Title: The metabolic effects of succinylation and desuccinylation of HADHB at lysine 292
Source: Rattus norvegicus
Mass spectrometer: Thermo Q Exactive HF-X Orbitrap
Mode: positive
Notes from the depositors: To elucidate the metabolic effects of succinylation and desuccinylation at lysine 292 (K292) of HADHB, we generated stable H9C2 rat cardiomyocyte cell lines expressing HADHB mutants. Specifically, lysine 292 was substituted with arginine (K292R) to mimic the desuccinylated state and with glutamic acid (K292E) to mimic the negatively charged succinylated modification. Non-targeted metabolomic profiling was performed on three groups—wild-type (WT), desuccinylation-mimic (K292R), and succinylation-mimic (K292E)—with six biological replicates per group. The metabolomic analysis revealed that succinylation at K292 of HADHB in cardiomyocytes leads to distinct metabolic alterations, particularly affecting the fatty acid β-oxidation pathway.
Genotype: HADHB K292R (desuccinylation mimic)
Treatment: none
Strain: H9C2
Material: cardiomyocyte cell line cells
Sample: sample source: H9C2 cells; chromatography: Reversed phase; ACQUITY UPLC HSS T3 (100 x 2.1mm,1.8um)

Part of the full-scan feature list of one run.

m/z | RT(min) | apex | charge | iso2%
225.1488 | 5.98 | 3.9e6 | - | -
91.9580 | 5.98 | 3.8e6 | - | -
323.2657 | 5.98 | 3.8e6 | - | -
454.3391 | 5.98 | 3.8e6 | - | -
94.3263 | 5.98 | 3.7e6 | - | -
273.1854 | 5.98 | 3.4e6 | - | -
821.6109 | 5.98 | 3.4e6 | - | -
93.6267 | 5.98 | 3.3e6 | - | -
313.2153 | 5.98 | 3.3e6 | - | -
233.1541 | 5.98 | 3.2e6 | - | -
841.6519 | 5.98 | 3.2e6 | - | -
486.3743 | 5.98 | 3.1e6 | - | -
261.1847 | 5.98 | 3.1e6 | - | -
163.1420 | 5.98 | 3.1e6 | - | -
357.2752 | 5.98 | 3.0e6 | - | -
115.0543 | 5.98 | 3.0e6 | - | -
259.1687 | 5.98 | 3.0e6 | - | -
128.0622 | 5.98 | 2.9e6 | - | -
206.6532 | 5.98 | 2.9e6 | - | -
177.0915 | 5.98 | 2.5e6 | - | -
206.4138 | 5.98 | 2.4e6 | - | -
90.0711 | 5.98 | 2.4e6 | - | -
93.7385 | 5.98 | 2.3e6 | - | -
107.5841 | 5.98 | 2.3e6 | - | -
262.1908 | 5.98 | 2.2e6 | - | -
106.0766 | 5.98 | 2.2e6 | - | -
94.5769 | 5.98 | 2.0e6 | - | -
206.6647 | 5.98 | 2.0e6 | - | -
89.5688 | 5.98 | 1.9e6 | - | -
131.0856 | 5.98 | 1.9e6 | - | -
94.5737 | 5.98 | 1.9e6 | - | -
185.1324 | 5.98 | 1.8e6 | - | -
239.1064 | 5.98 | 1.7e6 | - | -
309.2050 | 5.98 | 1.7e6 | - | -
228.2321 | 5.98 | 1.3e6 | - | -
122.0603 | 5.98 | 1.3e6 | - | -
93.0689 | 5.98 | 1.1e6 | - | -
157.1011 | 5.98 | 1.0e6 | - | -
355.2637 | 5.99 | 3.5e6 | - | -
246.6503 | 5.99 | 2.5e6 | - | -
259.2359 | 5.99 | 2.3e6 | - | -
231.2041 | 5.99 | 2.1e6 | - | -
84.0581 | 5.99 | 2.1e6 | - | -
451.2758 | 5.99 | 2.0e6 | - | -
291.1962 | 5.99 | 1.9e6 | - | -
89.5716 | 5.99 | 1.6e6 | - | -
247.1331 | 5.99 | 1.6e6 | - | -
221.1539 | 5.99 | 1.6e6 | - | -
202.9696 | 5.99 | 1.5e6 | - | -
151.0618 | 5.99 | 1.3e6 | - | -
99.0807 | 5.99 | 1.1e6 | - | -
115.0868 | 6.00 | 2.4e6 | - | -
231.1379 | 6.00 | 2.4e6 | - | -
924.6067 | 6.00 | 2.0e6 | - | -
267.6652 | 6.00 | 1.7e6 | - | -
129.1024 | 6.00 | 1.6e6 | - | -
90.0744 | 6.00 | 1.5e6 | - | -
400.1956 | 6.00 | 1.5e6 | - | -
509.2696 | 6.00 | 1.4e6 | - | -
94.0658 | 6.02 | 9.8e6 | - | -
280.2636 | 6.02 | 7.9e6 | 1 | -
249.1487 | 6.02 | 5.1e6 | - | -
224.0203 | 6.02 | 2.6e6 | - | -
510.2673 | 6.02 | 2.4e6 | - | -
239.2126 | 6.02 | 2.3e6 | - | -
275.1862 | 6.02 | 2.1e6 | - | -
611.1828 | 6.02 | 1.2e6 | - | -
225.1842 | 6.02 | 1.2e6 | - | -
106.0655 | 6.02 | 1.0e6 | - | -
93.0704 | 6.02 | 1.0e6 | - | -
511.2970 | 6.03 | 9.3e6 | 1 | -
298.2733 | 6.03 | 6.7e6 | 1 | -
233.1176 | 6.03 | 6.3e6 | - | -
701.5542 | 6.03 | 2.5e6 | - | -
141.9835 | 6.03 | 1.7e6 | - | -
171.1496 | 6.03 | 1.6e6 | - | -
126.0553 | 6.03 | 1.5e6 | - | -
293.2106 | 6.03 | 1.3e6 | - | -
277.1782 | 6.03 | 1.3e6 | - | -
241.1799 | 6.03 | 1.1e6 | - | -
222.0551 | 6.03 | 1.1e6 | - | -
81.0453 | 6.03 | 9.9e5 | - | -
304.2852 | 6.04 | 3.9e6 | - | -
707.5356 | 6.04 | 3.8e6 | - | -
240.0508 | 6.04 | 3.2e6 | - | -
168.1385 | 6.04 | 2.2e6 | - | -
177.1270 | 6.04 | 2.1e6 | - | -
95.0608 | 6.04 | 1.8e6 | - | -
198.0171 | 6.04 | 1.4e6 | - | -
91.5053 | 6.04 | 1.3e6 | - | -
207.1745 | 6.04 | 1.1e6 | - | -
284.0984 | 6.04 | 1.1e6 | - | -
406.3515 | 6.04 | 1.1e6 | - | -
165.0511 | 6.04 | 8.5e5 | - | -
286.2744 | 6.05 | 4.7e6 | - | -
325.1685 | 6.05 | 3.7e6 | 2 | -
397.2154 | 6.05 | 2.6e6 | - | -
283.1893 | 6.05 | 2.2e6 | - | -
112.5198 | 6.05 | 2.0e6 | - | -
308.0909 | 6.05 | 1.9e6 | - | -
140.0685 | 6.05 | 1.8e6 | - | -
237.1488 | 6.05 | 1.6e6 | - | -
136.1124 | 6.05 | 9.7e5 | - | -
131.1179 | 6.05 | 9.1e5 | - | -
274.0928 | 6.05 | 8.6e5 | - | -
299.3060 | 6.07 | 2.1e6 | - | -
278.1752 | 6.07 | 2.0e6 | - | -
171.1379 | 6.07 | 1.3e6 | - | -
278.2325 | 6.07 | 1.3e6 | - | -
173.0784 | 6.07 | 9.2e5 | - | -
121.0284 | 6.07 | 8.3e5 | - | -
211.1695 | 6.08 | 1.7e6 | - | -
112.0508 | 6.08 | 9.1e5 | - | -
149.1324 | 6.08 | 8.9e5 | - | -
153.0408 | 6.08 | 8.5e5 | - | -
322.2583 | 6.09 | 7.4e6 | - | -
327.2143 | 6.09 | 6.3e6 | 1 | -
305.2328 | 6.09 | 3.8e6 | - | -
379.0276 | 6.09 | 2.7e6 | - | -
200.2371 | 6.09 | 1.8e6 | - | -
115.0756 | 6.09 | 1.5e6 | - | -
370.3550 | 6.09 | 1.1e6 | - | -
133.5302 | 6.09 | 9.9e5 | - | -
142.1226 | 6.09 | 9.9e5 | - | -
447.2022 | 6.11 | 3.8e6 | 1 | -
268.2630 | 6.11 | 2.4e6 | - | -
610.1865 | 6.11 | 1.4e6 | - | -
166.1230 | 6.11 | 1.4e6 | - | -
265.1794 | 6.11 | 1.1e6 | - | -
153.1276 | 6.11 | 1.1e6 | - | -
229.1795 | 6.11 | 1.1e6 | - | -
224.1283 | 6.11 | 1.1e6 | - | -
400.7656 | 6.11 | 1.0e6 | - | -
241.1044 | 6.11 | 1.0e6 | - | -
179.1433 | 6.11 | 9.8e5 | - | -
226.1802 | 6.11 | 9.5e5 | - | -
371.2399 | 6.12 | 5.7e6 | - | -
308.2790 | 6.12 | 1.2e6 | - | -
146.9806 | 6.12 | 8.7e5 | - | -
217.1219 | 6.13 | 9.0e6 | 1 | -
410.3105 | 6.13 | 7.7e6 | 1 | -
349.2596 | 6.13 | 3.5e6 | 1 | -
454.2934 | 6.13 | 1.4e6 | - | -
123.1169 | 6.14 | 4.4e6 | - | -
301.0834 | 6.14 | 2.9e6 | - | -
302.2705 | 6.14 | 2.1e6 | - | -
242.2113 | 6.14 | 1.9e6 | - | -
415.2669 | 6.14 | 1.6e6 | - | -
275.2406 | 6.14 | 1.4e6 | - | -
285.2051 | 6.14 | 1.3e6 | - | -
129.1277 | 6.14 | 1.1e6 | - | -
81.0535 | 6.14 | 9.2e5 | - | -
475.2386 | 6.16 | 3.5e6 | - | -
192.1382 | 6.16 | 3.2e6 | - | -
169.1223 | 6.16 | 2.9e6 | - | -
544.2524 | 6.16 | 2.5e6 | - | -
191.1062 | 6.16 | 9.8e5 | - | -
213.1484 | 6.16 | 9.4e5 | - | -
307.1889 | 6.16 | 9.4e5 | - | -
795.6107 | 6.16 | 9.1e5 | - | -
267.1953 | 6.17 | 2.6e6 | - | -
558.4183 | 6.17 | 1.8e6 | - | -
370.2962 | 6.17 | 1.3e6 | - | -
237.1312 | 6.17 | 1.0e6 | - | -
343.7865 | 6.17 | 9.2e5 | - | -
402.2411 | 6.18 | 6.4e6 | 1 | -
344.2625 | 6.18 | 1.8e6 | - | -
466.2921 | 6.18 | 1.7e6 | - | -
136.9403 | 6.18 | 1.4e6 | - | -
151.0754 | 6.18 | 1.1e6 | - | -
254.2114 | 6.18 | 1.0e6 | - | -
223.0963 | 6.18 | 8.9e5 | - | -
448.2313 | 6.19 | 1.1e7 | 1 | -
453.1878 | 6.19 | 5.3e6 | - | -
369.3522 | 6.19 | 3.7e6 | - | -
279.1232 | 6.19 | 2.5e6 | - | -
583.3248 | 6.19 | 2.2e6 | - | -
315.1429 | 6.19 | 2.2e6 | - | -
476.2656 | 6.19 | 2.1e6 | - | -
719.5978 | 6.19 | 1.9e6 | - | -
150.0269 | 6.19 | 1.1e6 | - | -
275.1617 | 6.21 | 4.6e6 | - | -
286.3108 | 6.21 | 4.0e6 | - | -
275.1864 | 6.21 | 2.4e6 | - | -
440.3594 | 6.21 | 1.6e6 | - | -
770.5728 | 6.21 | 1.6e6 | - | -
96.9223 | 6.21 | 1.1e6 | - | -
120.1020 | 6.21 | 9.0e5 | - | -
270.2068 | 6.22 | 7.7e6 | 1 | -
346.3323 | 6.22 | 5.9e6 | 1 | -
329.2313 | 6.22 | 5.3e6 | - | -
307.2468 | 6.22 | 4.8e6 | - | -
368.3000 | 6.22 | 3.9e6 | - | -
351.2734 | 6.22 | 3.3e6 | - | -
372.2428 | 6.22 | 3.2e6 | - | -
217.1595 | 6.22 | 3.1e6 | - | -
432.2387 | 6.22 | 2.9e6 | - | -
113.0601 | 6.22 | 2.8e6 | - | -
373.2564 | 6.22 | 2.6e6 | - | -
297.1658 | 6.22 | 2.3e6 | - | -
291.1589 | 6.22 | 2.1e6 | - | -
460.2700 | 6.22 | 1.9e6 | - | -
137.1324 | 6.22 | 1.6e6 | - | -
764.5235 | 6.22 | 1.3e6 | - | -
335.2033 | 6.22 | 1.2e6 | - | -
281.1377 | 6.22 | 1.0e6 | - | -
412.3259 | 6.23 | 3.1e6 | - | -
137.0961 | 6.23 | 1.4e6 | - | -
219.1379 | 6.23 | 1.3e6 | - | -
405.3685 | 6.23 | 1.1e6 | - | -
155.1068 | 6.23 | 9.2e5 | - | -
484.3838 | 6.23 | 8.6e5 | - | -
371.1007 | 6.23 | 8.6e5 | - | -
209.1532 | 6.24 | 2.3e6 | - | -
601.3360 | 6.24 | 1.6e6 | - | -
456.3527 | 6.24 | 1.2e6 | - | -
399.7645 | 6.24 | 8.3e5 | - | -
274.1842 | 6.25 | 4.6e6 | - | -
295.2274 | 6.25 | 2.8e6 | - | -
770.5638 | 6.25 | 2.0e6 | - | -
572.4023 | 6.25 | 1.8e6 | - | -
311.2221 | 6.25 | 1.6e6 | - | -
311.1860 | 6.25 | 1.5e6 | - | -
338.1765 | 6.25 | 1.3e6 | - | -
258.2796 | 6.27 | 5.8e6 | - | -
327.2146 | 6.27 | 5.2e6 | - | -
305.2329 | 6.27 | 3.9e6 | - | -
322.2581 | 6.27 | 3.8e6 | - | -
242.2842 | 6.27 | 2.1e6 | - | -
358.2541 | 6.27 | 1.8e6 | - | -
723.5082 | 6.27 | 1.8e6 | - | -
528.3742 | 6.27 | 1.6e6 | - | -
242.2478 | 6.27 | 1.3e6 | - | -
284.2960 | 6.27 | 9.5e5 | - | -
175.8974 | 6.27 | 8.8e5 | - | -
401.3421 | 6.27 | 8.7e5 | - | -
331.0020 | 6.28 | 9.6e6 | 1 | 14
231.1378 | 6.28 | 5.1e6 | - | -
524.3001 | 6.28 | 4.7e6 | - | -
834.5948 | 6.28 | 4.0e6 | - | -
251.0001 | 6.28 | 4.0e6 | - | -
371.2426 | 6.28 | 3.2e6 | - | -
249.1491 | 6.28 | 3.2e6 | - | -
252.9966 | 6.28 | 2.6e6 | - | -
527.3200 | 6.28 | 2.3e6 | - | -
235.1330 | 6.28 | 1.2e6 | - | -
728.5176 | 6.28 | 9.4e5 | - | -
410.3108 | 6.29 | 3.4e6 | - | -
484.3492 | 6.29 | 2.3e6 | - | -
299.2577 | 6.29 | 1.7e6 | - | -
302.2158 | 6.29 | 1.7e6 | - | -
174.9921 | 6.29 | 1.4e6 | - | -
438.3483 | 6.31 | 2.8e6 | - | -
396.3125 | 6.31 | 1.6e6 | - | -
317.2680 | 6.31 | 1.5e6 | - | -
526.3169 | 6.32 | 9.8e6 | - | -
147.0806 | 6.32 | 5.0e6 | - | -
212.2012 | 6.32 | 2.8e6 | - | -
255.1952 | 6.32 | 2.7e6 | - | -
525.3041 | 6.32 | 1.8e6 | - | -
502.2938 | 6.33 | 5.1e6 | - | -
229.0861 | 6.33 | 4.0e6 | - | -
341.3053 | 6.33 | 2.6e6 | - | -
130.1593 | 6.33 | 1.4e6 | - | -
371.3272 | 6.33 | 1.2e6 | - | -
498.2824 | 6.33 | 1.2e6 | - | -
277.1791 | 6.33 | 1.1e6 | - | -
229.0115 | 6.33 | 8.7e5 | - | -
701.5645 | 6.34 | 7.5e6 | - | -
453.1872 | 6.34 | 5.2e6 | - | -
313.3219 | 6.34 | 3.8e6 | - | -
387.1921 | 6.34 | 3.2e6 | - | -
426.2611 | 6.34 | 3.2e6 | - | -
219.1379 | 6.34 | 3.1e6 | - | -
279.1233 | 6.34 | 3.0e6 | - | -
146.0964 | 6.34 | 1.8e6 | - | -
221.1895 | 6.34 | 1.6e6 | - | -
786.6885 | 6.34 | 1.1e6 | - | -
214.2533 | 6.36 | 8.9e6 | - | -
448.2310 | 6.36 | 8.7e6 | 1 | -
251.1465 | 6.36 | 7.8e6 | - | -
105.0703 | 6.36 | 7.3e6 | - | -
195.1378 | 6.36 | 5.7e6 | 1 | -
438.3428 | 6.36 | 3.1e6 | - | -
252.2686 | 6.36 | 1.7e6 | - | -
771.5727 | 6.36 | 1.3e6 | - | -
332.3154 | 6.36 | 1.1e6 | - | -
529.3142 | 6.36 | 1.1e6 | - | -
148.0605 | 6.36 | 1.0e6 | - | -
203.1066 | 6.37 | 9.4e6 | - | -
89.0714 | 6.37 | 8.5e6 | - | -
394.3152 | 6.37 | 3.5e6 | - | -
490.2900 | 6.37 | 3.2e6 | - | -
705.5295 | 6.37 | 2.7e6 | - | -
359.2592 | 6.37 | 2.1e6 | - | -
151.0754 | 6.37 | 1.3e6 | - | -
454.3334 | 6.37 | 1.1e6 | - | -
466.3292 | 6.38 | 8.0e6 | 1 | -
331.0930 | 6.38 | 6.3e6 | - | -
272.2953 | 6.38 | 5.1e6 | - | -
117.0703 | 6.38 | 4.0e6 | - | -
338.1963 | 6.38 | 3.2e6 | - | -
420.3413 | 6.38 | 2.6e6 | - | -
413.1945 | 6.38 | 2.2e6 | - | -
103.0546 | 6.38 | 2.1e6 | - | -
313.2361 | 6.38 | 1.7e6 | - | -
108.0448 | 6.38 | 1.6e6 | - | -
117.0744 | 6.38 | 1.2e6 | - | -
299.1491 | 6.39 | 9.7e6 | - | -
118.0652 | 6.39 | 8.2e6 | - | -
492.3064 | 6.39 | 7.3e6 | 1 | -
103.8003 | 6.39 | 5.7e6 | - | -
397.2004 | 6.39 | 5.7e6 | - | -
714.4951 | 6.39 | 4.6e6 | - | -
103.8048 | 6.39 | 4.2e6 | - | -
295.1189 | 6.39 | 4.2e6 | - | -
132.0808 | 6.39 | 3.6e6 | - | -
115.0544 | 6.39 | 3.5e6 | - | -
793.5926 | 6.39 | 3.2e6 | - | -
851.3949 | 6.39 | 3.1e6 | - | -
764.5462 | 6.39 | 2.5e6 | - | -
803.6208 | 6.39 | 2.3e6 | - | -
339.2907 | 6.39 | 2.3e6 | - | -
798.5944 | 6.39 | 2.1e6 | - | -
176.1071 | 6.39 | 1.9e6 | - | -
111.0443 | 6.39 | 1.8e6 | - | -
628.4585 | 6.39 | 1.7e6 | - | -
85.0290 | 6.39 | 1.6e6 | - | -
761.6722 | 6.39 | 1.5e6 | - | -
797.5899 | 6.39 | 1.5e6 | - | -
78.2873 | 6.39 | 1.4e6 | - | -
108.0608 | 6.39 | 1.3e6 | - | -
256.2265 | 6.41 | 7.0e6 | - | -
480.3084 | 6.41 | 3.9e6 | - | -
738.5410 | 6.41 | 2.8e6 | - | -
482.3631 | 6.41 | 2.3e6 | - | -
106.0653 | 6.41 | 2.2e6 | - | -
129.0547 | 6.41 | 2.1e6 | - | -
267.1579 | 6.41 | 1.5e6 | - | -
294.1014 | 6.41 | 1.5e6 | - | -
104.0515 | 6.41 | 1.5e6 | - | -
374.3626 | 6.41 | 1.4e6 | - | -
101.0714 | 6.41 | 1.4e6 | - | -
488.3020 | 6.41 | 1.4e6 | - | -
104.0624 | 6.42 | 2.7e6 | - | -
730.5907 | 6.42 | 2.0e6 | - | -
165.0757 | 6.42 | 1.9e6 | - | -
144.0806 | 6.42 | 1.8e6 | - | -
674.5136 | 6.42 | 1.7e6 | - | -
616.4641 | 6.42 | 1.6e6 | - | -
357.2605 | 6.42 | 1.6e6 | - | -
215.2568 | 6.42 | 1.3e6 | - | -
252.0510 | 6.42 | 1.2e6 | - | -
186.1850 | 6.43 | 7.7e6 | - | -
151.0322 | 6.43 | 6.7e6 | - | -
190.0497 | 6.43 | 3.0e6 | - | -
679.5058 | 6.43 | 2.1e6 | - | -
84.5107 | 6.43 | 1.8e6 | - | -
88.0399 | 6.43 | 1.5e6 | - | -
197.1535 | 6.43 | 1.4e6 | - | -
239.2004 | 6.43 | 1.4e6 | - | -
86.9531 | 6.43 | 1.0e6 | - | -
125.0961 | 6.44 | 6.2e6 | - | -
268.2274 | 6.44 | 6.0e6 | - | -
121.1014 | 6.44 | 4.7e6 | - | -
781.5589 | 6.44 | 3.8e6 | - | -
149.1323 | 6.44 | 3.2e6 | - | -
295.1897 | 6.44 | 2.3e6 | - | -
249.2332 | 6.44 | 1.7e6 | - | -
508.3794 | 6.44 | 1.7e6 | - | -
640.1625 | 6.44 | 1.6e6 | - | -
311.2578 | 6.44 | 1.6e6 | - | -
550.2643 | 6.44 | 1.6e6 | - | -
219.1954 | 6.44 | 1.6e6 | - | -
113.0601 | 6.44 | 1.3e6 | - | -
355.2462 | 6.44 | 1.1e6 | - | -
291.2429 | 6.46 | 4.6e6 | - | -
208.2063 | 6.46 | 4.0e6 | - | -
284.2947 | 6.46 | 3.6e6 | - | -
301.1784 | 6.46 | 2.9e6 | - | -
270.2789 | 6.46 | 2.4e6 | - | -
151.1479 | 6.46 | 2.2e6 | - | -
221.1541 | 6.46 | 2.2e6 | - | -
308.2793 | 6.46 | 2.2e6 | - | -
183.0803 | 6.46 | 1.8e6 | - | -
380.2577 | 6.46 | 1.7e6 | - | -
604.2035 | 6.46 | 1.5e6 | - | -
497.3419 | 6.46 | 1.5e6 | - | -
786.6885 | 6.46 | 1.4e6 | - | -
83.0862 | 6.46 | 1.3e6 | - | -
84.6218 | 6.46 | 1.2e6 | - | -
151.0969 | 6.47 | 7.0e6 | - | -
279.2317 | 6.47 | 3.8e6 | - | -
518.3239 | 6.47 | 3.8e6 | - | -
355.0704 | 6.47 | 3.1e6 | - | -
288.2529 | 6.47 | 2.1e6 | - | -
79.9903 | 6.47 | 1.9e6 | - | -
772.5168 | 6.47 | 1.3e6 | - | -
171.1494 | 6.47 | 1.2e6 | - | -
195.1233 | 6.48 | 7.7e6 | - | -
